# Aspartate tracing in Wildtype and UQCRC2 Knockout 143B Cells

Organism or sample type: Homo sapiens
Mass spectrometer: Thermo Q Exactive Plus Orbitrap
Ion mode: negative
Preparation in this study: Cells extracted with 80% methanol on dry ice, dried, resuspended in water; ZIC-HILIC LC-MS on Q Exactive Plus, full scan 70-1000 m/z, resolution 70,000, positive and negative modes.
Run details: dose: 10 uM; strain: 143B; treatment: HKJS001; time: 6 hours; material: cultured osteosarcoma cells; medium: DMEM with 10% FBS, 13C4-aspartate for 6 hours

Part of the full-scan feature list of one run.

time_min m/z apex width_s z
5.61 123.044 8.7e5 35 -
5.64 89.023 2.3e6 13 -
5.66 143.070 3.3e5 42 -
5.69 217.082 1.4e6 19 1
5.69 129.054 2.9e5 22 -
5.71 129.091 1.8e6 58 -
5.71 121.028 9.0e5 9 -
5.71 237.091 3.3e5 16 1
5.71 150.016 2.8e5 25 -
5.73 94.979 7.4e5 6 -
5.78 128.034 1.8e7 19 1
5.78 279.059 4.8e5 14 1
5.78 213.012 4.7e5 20 1
5.78 339.122 2.7e5 19 -
5.81 123.044 8.7e5 12 -
5.83 148.042 8.8e5 17 1
5.83 106.040 7.6e5 4 1
5.83 146.965 4.1e5 20 -
5.85 143.106 1.4e6 17 -
5.90 203.082 1.9e6 19 1
5.90 94.979 8.1e5 10 -
5.90 208.027 3.9e5 15 1
5.95 76.969 3.7e5 51 -
5.98 187.071 5.2e5 17 1
6.00 94.979 1.0e6 6 -
6.00 123.044 8.7e5 6 -
6.00 143.070 3.5e5 16 -
6.07 76.968 4.5e5 4 -
6.10 93.033 3.5e6 19 -
6.10 143.106 1.3e6 6 -
6.10 129.054 2.9e5 10 -
6.12 94.979 1.2e6 7 -
6.12 116.034 3.2e5 7 -
6.12 98.023 2.7e5 31 -
6.15 146.045 3.3e6 16 1
6.15 74.023 3.2e5 22 -
6.22 123.044 8.3e5 9 -
6.24 93.033 3.4e6 15 1
6.24 143.106 1.4e6 26 -
6.24 121.028 8.7e5 9 -
6.29 166.053 2.6e6 240 -
6.29 123.044 8.2e5 6 -
6.29 129.054 2.7e5 6 -
6.32 121.028 8.8e5 6 -
6.39 123.044 8.8e5 12 -
6.41 94.979 1.5e6 39 -
6.41 106.040 1.3e6 6 1
6.41 143.070 3.3e5 15 -
6.41 107.035 3.2e5 12 -
6.41 109.039 2.8e5 15 -
6.41 129.054 2.8e5 9 -
6.41 121.039 2.7e5 25 -
6.56 116.070 4.2e6 20 1
6.58 93.033 3.5e6 44 -
6.58 172.957 6.3e5 93 -
6.63 154.946 4.1e5 93 -
6.68 76.969 6.3e5 16 -
6.68 129.054 2.7e5 16 1
6.70 143.106 1.4e6 17 -
6.70 121.028 9.3e5 23 -
6.70 89.023 5.5e5 7 1
6.70 151.025 4.7e5 17 -
6.70 143.070 3.2e5 25 -
6.70 121.039 3.1e5 13 -
6.78 76.969 5.9e5 6 -
6.82 76.969 5.8e5 4 -
6.85 114.055 5.4e5 17 1
6.87 123.044 8.9e5 7 -
6.90 76.968 5.4e5 19 -
6.92 129.091 1.9e6 20 -
6.92 143.106 1.4e6 20 -
6.92 121.028 9.0e5 10 -
6.92 107.035 3.2e5 7 -
6.92 121.039 2.7e5 33 -
7.02 180.065 7.8e6 17 1
7.02 391.154 9.7e5 19 1
7.02 106.040 4.2e5 6 -
7.02 399.096 3.2e5 16 1
7.02 383.122 1.4e6 16 -
7.02 354.031 4.5e5 16 1
7.04 202.048 7.0e5 25 -
7.04 170.996 3.1e5 102 -
7.07 194.905 2.9e5 103 -
7.09 212.023 5.9e5 17 1
7.09 106.040 3.6e5 10 -
7.14 123.044 8.0e5 4 -
7.16 94.979 1.4e6 16 -
7.19 89.023 4.1e5 4 -
7.28 123.044 8.9e5 16 -
7.28 143.070 3.3e5 29 1
7.28 91.021 2.7e5 26 -
7.31 121.028 8.9e5 19 -
7.36 89.023 4.1e5 7 -
7.38 106.040 1.1e6 6 -
7.38 107.035 4.3e5 4 -
7.38 109.039 2.9e5 7 -
7.45 135.029 2.2e6 16 1
7.45 143.106 1.2e6 31 -
7.45 76.969 5.5e5 9 -
7.53 93.033 3.2e6 163 -
7.55 245.043 1.2e6 12 1
7.57 89.023 4.7e5 6 -
7.62 116.927 4.4e5 103 -
7.65 94.979 1.4e6 32 -
7.65 121.028 8.6e5 19 -
7.65 123.044 8.2e5 9 -
7.65 76.968 5.7e5 10 -
7.65 106.040 3.9e5 4 -
7.67 135.029 4.9e5 6 -
7.67 89.023 4.0e5 4 -
7.70 181.071 1.5e6 13 1
7.77 89.023 3.9e5 6 -
7.84 123.044 8.6e5 55 -
7.87 217.047 1.8e6 10 1
7.87 134.893 1.4e6 17 -
7.87 136.890 4.6e5 17 -
7.87 132.866 4.2e5 12 -
7.87 92.926 3.0e5 30 -
7.89 165.039 4.7e5 12 -
7.91 157.035 3.2e5 16 -
7.91 119.053 3.0e5 6 -
7.94 275.054 4.1e5 17 1
7.96 171.005 2.6e6 14 1
7.96 197.021 6.4e5 16 1
7.97 308.098 1.5e6 11 1
7.97 256.095 7.9e5 14 1
7.97 329.005 3.2e5 13 -
7.99 318.095 7.3e5 14 1
7.99 549.174 4.0e5 14 1
8.01 118.050 1.2e7 16 1
8.01 74.023 1.2e6 10 -
8.01 243.082 5.3e5 13 -
8.06 242.079 7.1e6 14 -
8.06 292.072 3.6e6 14 1
8.06 78.958 4.0e5 16 -
8.06 132.866 3.6e5 10 -
8.08 88.039 1.0e6 7 -
8.11 347.074 6.7e5 19 -
8.13 106.040 6.6e5 14 -
8.15 215.032 1.3e7 19 1
8.15 154.061 1.7e6 27 1
8.15 162.841 7.4e5 11 -
8.15 164.838 7.2e5 11 -
8.15 130.061 5.4e5 9 -
8.15 165.836 4.8e5 29 -
8.15 246.057 4.5e5 30 -
8.15 130.050 3.0e5 13 -
8.15 166.834 2.8e5 10 -
8.18 195.050 2.2e6 16 1
8.18 88.039 1.4e6 9 1
8.18 96.968 7.5e5 20 -
8.18 168.042 6.4e5 14 1
8.18 208.934 5.5e5 12 -
8.18 163.839 5.0e5 29 -
8.18 346.055 6.6e5 13 1
8.18 307.114 3.8e5 12 1
8.20 576.030 4.0e5 10 1
8.20 698.078 3.6e5 11 1
8.23 136.890 4.7e5 13 -
8.25 540.053 2.0e6 15 -
8.25 80.915 5.4e5 23 -
8.25 78.917 4.4e5 24 -
8.25 132.866 4.3e5 12 -
8.25 89.023 3.8e5 17 -
8.25 160.841 3.5e5 32 -
8.25 162.838 3.0e5 32 -
8.27 134.893 1.5e6 17 -
8.27 199.804 2.8e5 11 -
8.28 541.057 3.5e5 16 -
8.30 197.807 5.5e5 13 -
8.30 195.810 4.1e5 13 -
8.30 145.053 2.8e5 10 -
8.30 662.101 9.3e5 12 1
8.32 115.075 1.4e6 9 -
8.32 203.019 7.0e5 11 -
8.32 166.053 5.3e5 33 -
8.32 218.066 4.9e5 16 -
8.34 145.054 5.2e5 9 -
8.34 130.086 5.2e5 9 -
8.37 127.050 7.9e6 9 1
8.37 325.125 3.9e5 12 1
8.37 125.034 3.6e5 16 -
8.37 139.983 3.6e5 16 -
8.37 313.112 1.2e6 10 1
8.37 459.169 5.0e5 10 1
8.39 145.060 7.2e7 14 1
8.39 146.058 5.9e5 13 -
8.39 101.071 3.7e5 14 -
8.39 493.119 2.7e5 10 1
8.42 109.039 7.1e5 13 -
8.42 130.086 6.3e5 4 -
8.42 129.054 3.0e5 151 -
8.42 487.177 3.0e5 11 1
8.42 292.058 5.1e5 11 1
8.49 124.006 2.9e7 13 1
8.49 79.956 8.8e5 14 -
8.49 271.004 8.7e5 10 1
8.51 466.123 1.4e6 10 1
8.52 231.061 1.1e6 13 1
8.52 249.021 3.4e5 9 -
8.54 188.055 2.2e7 14 1
8.54 144.065 1.0e6 10 -
8.54 170.045 9.2e5 14 1
8.54 191.065 4.4e5 14 -
8.56 130.086 6.2e5 9 -
8.56 431.090 4.7e6 10 1
8.56 261.072 6.0e5 14 -
8.56 341.108 4.5e5 15 1
8.58 94.979 1.1e6 23 -
8.61 116.070 3.9e5 21 -
8.65 96.968 3.6e6 6 -
8.65 121.028 8.9e5 52 -
8.70 78.957 4.6e6 7 -
8.71 272.088 1.6e6 15 1
8.71 309.086 8.9e5 15 -
8.73 306.076 4.4e7 15 1
8.73 115.075 1.6e6 19 -
8.73 143.106 1.2e6 57 -
8.73 130.086 8.0e5 11 -
8.73 104.034 5.6e5 6 -
8.73 288.065 4.5e5 14 1
8.73 121.039 2.9e5 37 -
8.73 254.078 2.9e5 13 1
8.75 95.960 5.3e5 6 -
8.75 489.142 2.8e5 12 1
8.77 96.968 7.9e6 7 -
8.77 102.055 5.7e6 6 -
8.77 218.034 6.8e5 17 1
8.77 129.037 5.6e5 7 -
8.77 152.010 4.1e5 10 -
8.80 168.042 2.9e6 16 1
8.80 121.028 8.8e5 10 -
8.80 104.034 7.9e5 4 -
8.80 280.035 4.1e5 10 1
8.80 146.037 2.7e5 14 -
8.82 182.058 6.3e6 16 1
8.82 244.058 2.7e6 13 1
8.82 214.048 8.5e5 16 1
8.82 122.984 7.8e5 14 -
8.82 76.968 3.8e5 9 -
8.82 228.063 3.5e5 12 1
8.82 131.044 3.5e5 7 -
8.84 123.044 9.3e5 21 -
8.84 95.960 5.3e5 6 -
8.84 74.023 4.8e5 7 -
8.84 89.023 4.5e5 37 -
8.84 123.901 3.6e5 52 -
8.87 104.034 8.3e5 4 -
8.87 131.081 4.3e5 7 -
8.87 103.058 4.0e5 16 1
8.87 112.039 2.9e5 10 -
8.89 146.044 6.9e7 16 1
8.89 128.034 1.4e7 17 -
8.89 130.049 2.6e6 10 -
8.89 149.054 2.3e6 16 -
8.89 329.111 4.4e5 13 1
8.92 174.039 3.6e7 16 1
8.92 178.053 3.3e6 14 1
8.92 114.018 8.9e5 16 -
8.92 74.023 5.3e5 4 -
8.92 156.029 5.3e5 14 1
8.92 177.050 3.0e5 14 -
8.92 147.042 2.7e5 16 -
8.94 129.037 8.6e5 13 1
8.94 130.086 7.7e5 7 -
8.94 106.040 7.2e5 6 -
8.94 146.049 4.1e5 16 -
8.94 107.035 2.7e5 6 -
8.96 146.040 3.2e5 6 -
8.97 315.080 3.7e5 10 1
8.99 88.039 2.8e6 10 -
8.99 94.979 1.1e6 7 -
8.99 135.039 4.3e5 6 -
8.99 76.968 4.0e5 7 -
8.99 174.087 3.0e5 16 -
9.01 91.049 8.8e5 7 -
9.03 115.002 6.8e5 21 -
9.08 132.029 2.0e7 16 1
9.08 136.042 7.5e6 16 -
9.08 88.039 2.7e6 9 1
9.08 91.049 9.3e5 9 -
9.09 426.022 9.3e5 16 -
9.11 143.106 1.1e6 19 -
9.11 135.039 4.4e5 7 -
9.11 171.005 3.1e5 13 -
9.13 123.044 8.9e5 9 -
9.13 287.049 2.9e5 10 1
9.18 130.086 6.4e5 6 -
9.23 78.957 1.4e6 12 -
9.23 210.028 6.8e5 14 1
9.23 101.059 3.0e5 66 -
9.23 613.139 4.2e5 16 1
9.25 606.074 1.1e7 14 1
9.25 609.083 1.3e6 14 1
9.27 96.968 1.8e6 10 -
9.27 106.040 6.2e5 13 -
9.30 136.042 9.9e5 6 -
9.30 123.044 9.1e5 6 -
9.30 117.018 4.7e5 9 -
9.32 89.023 3.8e5 7 -
9.32 121.039 3.0e5 13 -
9.37 338.988 1.2e6 10 1
9.37 398.955 3.4e5 10 1
9.37 101.059 2.9e5 44 -
9.37 268.916 2.7e5 12 -
9.40 168.990 1.6e6 16 1
9.40 143.106 1.3e6 23 -
9.40 121.028 9.3e5 17 -
9.40 123.044 9.0e5 16 -
9.40 130.086 7.8e5 19 -
9.40 117.018 5.1e5 6 1
9.40 129.018 4.6e5 13 1
9.40 116.070 4.5e5 36 -
9.40 246.968 4.4e5 15 -
9.40 89.023 3.8e5 4 -
9.40 476.074 3.5e5 16 1
9.40 143.070 3.4e5 109 -
9.42 147.029 1.4e6 16 1
9.47 76.969 5.1e5 13 -
9.52 146.045 7.2e5 16 -
9.52 106.040 4.4e5 7 -
9.52 275.125 3.4e5 14 1
9.54 76.969 5.2e5 23 -
9.57 94.979 1.3e6 65 -
9.57 166.053 7.6e5 51 -
9.57 116.927 4.5e5 16 -
9.59 130.086 6.1e5 6 -
9.61 145.013 9.6e5 13 1
9.61 101.023 7.9e5 17 1
9.61 173.008 4.2e5 13 -
9.61 194.905 4.1e5 19 -
9.66 96.968 4.1e6 6 -
9.66 78.958 3.0e6 6 -
9.66 143.106 1.3e6 10 -
9.66 121.028 9.1e5 6 -
9.67 229.011 9.3e5 10 1
9.71 78.958 9.3e6 4 -
9.71 216.928 4.2e5 68 -
9.72 334.879 7.7e5 32 1
9.74 123.044 8.6e5 10 -
9.74 130.086 6.9e5 9 -
9.76 314.905 4.2e5 26 -
9.78 158.924 9.6e5 16 -
9.78 128.034 6.3e5 7 -
9.78 390.900 3.8e5 15 -
9.78 116.070 3.6e5 44 -
9.78 143.070 3.4e5 29 -
9.78 412.869 3.4e5 26 1
9.78 121.039 3.0e5 63 -
9.79 512.822 1.4e6 15 1
9.79 292.923 1.3e6 19 -
9.81 194.945 8.5e6 19 -
9.81 176.935 8.0e6 17 1
9.81 137.026 6.3e5 4 -
9.81 259.022 5.7e5 22 1
9.81 89.023 4.5e5 15 -
9.81 333.059 3.9e5 19 1
9.83 96.968 2.0e7 10 -
9.83 414.845 3.1e6 14 1
9.83 221.059 9.8e5 16 1
9.86 78.957 1.3e7 9 -
9.86 129.091 1.7e6 44 -
9.86 128.034 6.2e5 101 -
9.90 168.989 1.2e6 17 -
9.90 89.023 5.9e5 7 -
9.95 121.028 8.9e5 13 -
9.95 106.040 6.8e5 9 -
9.98 137.026 4.0e6 13 -
9.98 119.016 5.1e5 16 -
10.00 133.013 2.7e7 16 1
10.00 115.002 3.8e6 16 1
10.00 182.996 5.2e5 16 -
10.00 71.012 3.3e5 13 -
10.03 76.968 3.8e5 19 -
10.03 506.991 3.2e5 17 1
10.05 130.086 6.4e5 10 -
10.05 161.044 3.2e5 22 -
10.05 505.988 2.4e6 17 -
10.07 179.055 2.3e6 17 1
10.12 236.902 7.6e5 22 -
10.12 254.913 7.5e5 25 -
10.12 325.184 4.8e5 46 1
10.12 311.168 3.9e5 43 1
10.12 143.070 2.9e5 7 -
10.15 93.033 3.0e6 12 -
10.15 184.000 9.6e5 16 1
10.15 402.994 8.7e5 13 1
10.15 178.883 5.7e5 51 -
10.15 567.052 4.7e5 14 -
10.17 196.894 1.1e6 48 -
10.18 565.047 7.9e6 14 1
10.18 568.057 8.9e5 15 1
10.24 143.106 1.1e6 7 -
10.27 189.051 4.1e5 16 1
10.32 123.901 3.2e5 29 -
10.34 121.028 8.9e5 12 -
10.34 89.023 3.8e5 7 -
10.37 143.106 1.2e6 6 -
10.37 143.070 3.1e5 16 -
10.39 123.044 8.8e5 13 -
